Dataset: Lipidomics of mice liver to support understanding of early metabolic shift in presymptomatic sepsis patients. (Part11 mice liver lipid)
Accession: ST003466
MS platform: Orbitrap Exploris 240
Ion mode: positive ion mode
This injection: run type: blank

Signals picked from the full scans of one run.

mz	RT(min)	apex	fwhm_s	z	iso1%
734.528	15.06	6.2e4	7	-	-
770.230	15.06	5.8e4	5	-	-
796.581	15.07	8.4e4	8	-	-
818.277	15.07	7.8e4	20	-	-
477.301	15.07	7.6e4	12	-	-
529.414	15.07	6.1e4	13	-	-
920.312	15.08	1.4e5	6	1	67
803.589	15.08	1.4e5	5	-	-
497.424	15.08	5.9e4	58	-	-
688.520	15.08	5.9e4	51	-	-
294.867	15.08	5.4e4	50	-	-
950.802	15.08	4.8e4	7	-	-
731.036	15.09	8.9e4	7	-	-
1020.698	15.09	7.8e4	17	-	-
1013.748	15.09	6.7e4	9	-	-
553.408	15.09	6.3e4	53	-	-
571.429	15.09	6.2e4	4	-	-
414.231	15.09	4.8e4	6	-	-
469.296	15.10	6.6e4	39	-	-
463.131	15.10	6.5e4	72	-	-
834.614	15.10	6.2e4	10	-	-
287.200	15.10	6.1e4	50	-	-
643.820	15.10	6.1e4	12	-	-
718.671	15.10	5.6e4	5	-	-
352.898	15.10	5.2e4	4	-	-
615.455	15.10	5.0e4	25	-	-
300.202	15.10	4.8e4	7	-	-
696.686	15.11	8.2e4	12	-	-
226.159	15.11	6.5e4	12	-	-
760.057	15.11	6.2e4	10	-	-
541.450	15.11	4.9e4	9	-	-
1072.294	15.12	7.0e4	16	-	-
636.980	15.12	6.0e4	4	-	-
893.659	15.12	5.2e4	5	-	-
662.498	15.14	1.1e5	19	-	-
733.548	15.14	8.3e4	9	-	-
895.000	15.14	7.1e4	5	-	-
648.561	15.14	6.3e4	9	-	-
746.044	15.14	6.1e4	16	-	-
782.581	15.14	6.0e4	25	-	-
1014.251	15.14	5.9e4	14	-	-
551.345	15.14	5.3e4	13	-	-
305.303	15.14	4.9e4	44	-	-
623.803	15.15	7.8e4	18	-	-
817.942	15.15	6.4e4	18	-	-
565.567	15.15	6.0e4	42	-	-
952.703	15.15	6.0e4	7	-	-
673.414	15.15	5.1e4	7	-	-
238.099	15.15	5.0e4	13	-	-
1096.324	15.16	1.1e5	3	1	93
601.374	15.16	7.7e4	10	-	-
666.001	15.16	7.5e4	64	-	-
628.464	15.16	6.9e4	14	-	-
587.868	15.16	6.1e4	31	-	-
808.593	15.16	6.0e4	6	-	-
1110.360	15.17	1.4e5	4	1	92
789.575	15.17	1.2e5	18	-	-
724.537	15.17	9.0e4	26	-	-
1095.325	15.17	9.0e4	4	-	-
797.928	15.17	7.3e4	18	-	-
746.561	15.17	6.9e4	13	-	-
329.005	15.17	5.3e4	6	-	-
534.284	15.17	4.9e4	9	-	-
673.494	15.17	4.7e4	7	-	-
521.328	15.18	1.2e5	64	-	-
702.536	15.18	9.6e4	35	-	-
840.626	15.18	8.8e4	5	-	-
824.605	15.18	8.3e4	9	-	-
869.648	15.18	7.8e4	32	-	-
895.334	15.18	7.0e4	15	-	-
732.447	15.18	5.4e4	16	-	-
1101.317	15.18	5.4e4	3	-	-
953.040	15.18	5.2e4	9	-	-
848.628	15.18	4.8e4	4	-	-
914.346	15.19	7.9e4	15	-	-
761.556	15.19	6.9e4	5	-	-
985.730	15.19	6.9e4	14	-	-
927.688	15.19	6.8e4	14	-	-
876.531	15.19	5.8e4	51	-	-
327.008	15.19	5.4e4	26	-	-
608.386	15.19	5.3e4	13	-	-
617.886	15.19	5.3e4	11	-	-
941.777	15.20	1.6e5	7	1	53
710.519	15.20	9.4e4	11	-	-
992.885	15.20	7.6e4	11	-	-
485.388	15.20	5.0e4	25	-	-
711.398	15.20	4.8e4	7	-	-
1041.634	15.20	4.7e4	9	-	-
372.184	15.20	4.6e4	16	-	-
956.708	15.20	4.6e4	7	-	-
340.931	15.20	4.6e4	12	-	-
936.822	15.21	1.7e5	9	1	64
837.291	15.21	1.1e5	16	-	-
832.607	15.21	7.0e4	16	-	-
619.527	15.21	6.6e4	15	-	-
672.526	15.21	5.4e4	14	-	-
498.901	15.21	4.7e4	3	-	-
226.159	15.22	8.3e4	12	-	-
909.796	15.22	5.2e4	7	-	-
765.572	15.22	4.8e4	20	-	-
1021.700	15.22	4.7e4	4	-	-
595.371	15.22	4.6e4	5	-	-
636.478	15.23	7.7e4	27	-	-
898.669	15.23	7.3e4	14	-	-
670.242	15.23	7.1e4	29	-	-
298.347	15.23	4.7e4	10	-	-
661.495	15.24	6.8e4	11	-	-
906.849	15.26	1.9e5	7	1	59
745.547	15.26	1.5e5	7	-	-
749.549	15.26	6.8e4	16	-	-
964.853	15.26	5.4e4	10	-	-
792.577	15.26	5.1e4	5	-	-
908.792	15.27	8.0e4	11	-	-
777.233	15.27	6.1e4	7	-	-
814.446	15.28	7.3e4	3	-	-
913.746	15.28	5.6e4	9	-	-
838.614	15.28	5.4e4	7	-	-
447.282	15.28	5.2e4	4	-	-
717.600	15.30	1.3e5	14	1	62
809.593	15.30	6.5e4	7	-	-
1043.772	15.30	5.5e4	4	-	-
733.576	15.31	8.2e4	7	-	-
772.567	15.31	6.5e4	6	-	-
740.712	15.31	5.9e4	20	-	-
796.582	15.32	6.9e4	9	-	-
607.960	15.32	6.4e4	15	-	-
754.691	15.32	5.3e4	5	-	-
653.407	15.32	4.6e4	5	-	-
768.708	15.33	9.2e4	17	1	61
912.664	15.33	5.9e4	6	-	-
767.564	15.33	5.1e4	9	-	-
733.543	15.34	6.1e4	7	-	-
576.535	15.34	5.1e4	19	-	-
636.981	15.35	5.9e4	9	-	-
1071.790	15.35	4.5e4	7	-	-
726.532	15.37	6.4e4	20	-	-
994.329	15.38	1.2e5	5	1	84
573.360	15.38	6.0e4	27	-	-
214.918	15.38	5.5e4	32	-	-
721.539	15.38	5.4e4	6	-	-
618.831	15.38	4.6e4	7	-	-
875.986	15.39	5.7e4	25	-	-
550.843	15.39	5.3e4	27	-	-
242.925	15.40	6.8e4	53	-	-
1184.378	15.41	1.3e5	5	-	-
1169.344	15.41	8.8e4	4	1	85
842.708	15.41	7.7e4	11	-	-
628.587	15.41	6.7e4	22	-	-
934.028	15.41	5.5e4	5	-	-
251.185	15.41	5.0e4	3	-	-
595.372	15.41	4.8e4	3	-	-
1185.380	15.42	1.8e5	3	1	75
617.548	15.42	8.6e4	10	-	-
837.291	15.42	7.3e4	26	-	-
934.681	15.42	6.1e4	8	-	-
760.057	15.42	5.9e4	16	-	-
279.159	15.42	5.6e4	34	-	-
788.578	15.42	5.5e4	19	-	-
453.398	15.42	4.8e4	9	-	-
864.638	15.43	5.7e4	19	-	-
261.131	15.43	4.7e4	10	-	-
953.042	15.43	4.7e4	5	-	-
776.573	15.44	7.9e4	19	-	-
624.138	15.44	7.1e4	39	-	-
806.593	15.44	6.6e4	5	-	-
609.881	15.44	5.5e4	7	-	-
965.714	15.44	5.2e4	24	-	-
617.385	15.44	5.1e4	14	-	-
777.577	15.45	8.1e4	21	-	-
798.595	15.45	7.8e4	26	-	-
863.635	15.45	5.3e4	7	-	-
847.664	15.45	5.0e4	12	-	-
927.687	15.47	6.1e4	18	-	-
680.692	15.47	5.6e4	15	-	-
786.909	15.47	5.4e4	7	-	-
767.065	15.47	5.1e4	13	-	-
408.919	15.47	5.0e4	23	-	-
584.358	15.47	4.8e4	25	-	-
804.086	15.47	4.6e4	6	-	-
701.860	15.49	7.6e4	49	-	-
753.557	15.49	6.5e4	17	-	-
649.517	15.49	5.7e4	21	-	-
557.348	15.49	5.6e4	32	-	-
789.481	15.49	4.8e4	7	-	-
746.700	15.50	8.2e4	6	-	-
724.718	15.50	8.2e4	12	-	-
291.253	15.50	5.2e4	35	-	-
653.407	15.50	5.0e4	16	-	-
387.215	15.51	6.5e4	40	-	-
836.622	15.51	6.1e4	17	-	-
734.527	15.51	5.8e4	17	-	-
726.660	15.51	5.7e4	7	-	-
767.563	15.51	5.5e4	19	-	-
659.480	15.51	5.5e4	13	-	-
372.184	15.51	5.2e4	13	-	-
252.951	15.51	5.0e4	20	-	-
674.504	15.51	4.7e4	16	-	-
1090.741	15.51	4.6e4	8	-	-
895.334	15.52	7.1e4	12	-	-
719.535	15.52	6.9e4	6	-	-
